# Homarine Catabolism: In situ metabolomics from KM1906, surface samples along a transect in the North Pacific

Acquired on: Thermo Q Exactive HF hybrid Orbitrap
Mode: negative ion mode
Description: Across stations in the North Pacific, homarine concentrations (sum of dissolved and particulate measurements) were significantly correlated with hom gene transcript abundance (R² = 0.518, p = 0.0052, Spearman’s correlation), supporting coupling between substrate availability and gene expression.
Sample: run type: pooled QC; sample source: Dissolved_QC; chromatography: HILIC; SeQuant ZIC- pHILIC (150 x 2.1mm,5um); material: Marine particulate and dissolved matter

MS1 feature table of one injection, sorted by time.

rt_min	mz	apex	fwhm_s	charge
9.39	270.798	6.9e4	6	-
9.39	459.328	5.3e4	13	-
9.39	146.097	5.1e4	7	-
9.39	177.981	4.9e4	7	-
9.40	76.958	6.0e4	16	-
9.40	134.864	4.8e4	23	-
9.42	130.956	1.7e5	15	-
9.42	135.894	1.5e5	13	-
9.42	171.831	8.6e4	21	-
9.42	112.998	7.6e4	6	-
9.42	249.970	7.1e4	34	-
9.42	137.891	6.4e4	9	-
9.42	124.083	4.7e4	9	-
9.43	91.029	2.6e5	7	-
9.43	145.051	2.4e5	7	-
9.43	92.024	1.5e5	7	-
9.43	159.066	1.5e5	7	-
9.43	136.051	1.2e5	5	-
9.43	105.045	1.2e5	14	-
9.43	65.013	1.1e5	8	-
9.43	82.040	9.4e4	15	-
9.43	119.946	8.7e4	26	-
9.43	122.035	8.1e4	6	-
9.43	72.992	5.9e4	13	-
9.45	150.886	7.2e4	7	-
9.45	258.921	6.1e4	11	-
9.45	200.889	5.3e4	11	-
9.47	172.830	2.5e5	23	-
9.47	167.836	1.4e5	22	-
9.47	131.035	1.1e5	8	-
9.47	121.051	9.1e4	8	-
9.47	163.062	8.7e4	10	-
9.47	86.024	8.5e4	18	-
9.47	118.040	7.3e4	9	-
9.47	330.920	6.2e4	10	-
9.48	96.921	1.1e5	18	-
9.48	268.902	7.6e4	25	-
9.48	210.938	5.9e4	11	-
9.48	248.054	5.1e4	13	-
9.50	74.961	1.2e5	26	-
9.50	99.925	4.5e4	7	-
9.51	88.003	1.3e5	19	-
9.53	230.917	1.6e5	25	-
9.53	246.057	1.2e5	21	-
9.53	224.013	8.2e4	20	-
9.53	232.914	5.7e4	20	-
9.53	289.909	5.3e4	4	-
9.54	174.921	5.3e4	7	-
9.54	168.050	5.2e4	11	-
9.56	74.024	6.6e4	13	-
9.57	180.926	1.5e5	28	-
9.57	138.019	8.6e4	28	-
9.59	115.075	2.4e5	183	-
9.59	287.912	1.5e5	27	-
9.59	212.241	1.4e5	10	-
9.61	212.017	1.3e5	52	-
9.61	283.630	6.7e4	20	-
9.61	63.961	5.9e4	27	-
9.62	61.001	2.5e5	7	-
9.62	82.029	8.6e4	7	-
9.64	118.951	9.1e4	15	-
9.64	246.898	8.8e4	30	-
9.64	140.933	5.4e4	13	-
9.68	176.929	7.3e4	14	-
9.70	170.996	5.0e4	17	-
9.71	112.985	1.1e5	7	-
9.71	215.082	5.9e4	11	-
9.71	91.980	4.5e4	6	-
9.74	312.900	6.5e4	6	-
9.74	61.970	6.4e4	5	-
9.74	161.045	5.1e4	18	-
9.76	86.024	6.6e4	8	-
9.79	93.017	6.7e4	7	-
9.79	118.926	3.8e4	5	-
9.81	124.085	5.1e4	4	-
9.82	258.921	8.5e4	15	-
9.82	459.327	7.1e4	7	-
9.84	312.012	7.0e4	10	-
9.85	74.993	5.3e4	11	-
9.87	334.897	6.8e4	8	-
9.87	222.926	4.7e4	5	-
9.90	134.972	2.3e5	33	-
9.90	102.055	1.5e5	135	-
9.90	180.958	8.9e4	30	-
9.90	298.914	7.9e4	17	-
9.90	63.961	6.6e4	15	-
9.90	184.937	6.0e4	11	-
9.90	168.050	5.5e4	11	-
9.91	212.131	1.6e5	17	-
9.91	112.998	1.0e5	9	-
9.91	146.097	8.6e4	31	-
9.93	206.163	8.0e4	23	-
9.93	93.019	6.7e4	6	-
9.93	196.903	4.0e4	18	-
9.94	114.933	8.4e4	34	-
9.94	123.994	4.3e4	7	-
9.96	239.140	9.4e4	20	-
9.96	206.046	9.1e4	58	-
9.96	157.011	7.6e4	17	-
9.98	85.028	2.4e5	20	-
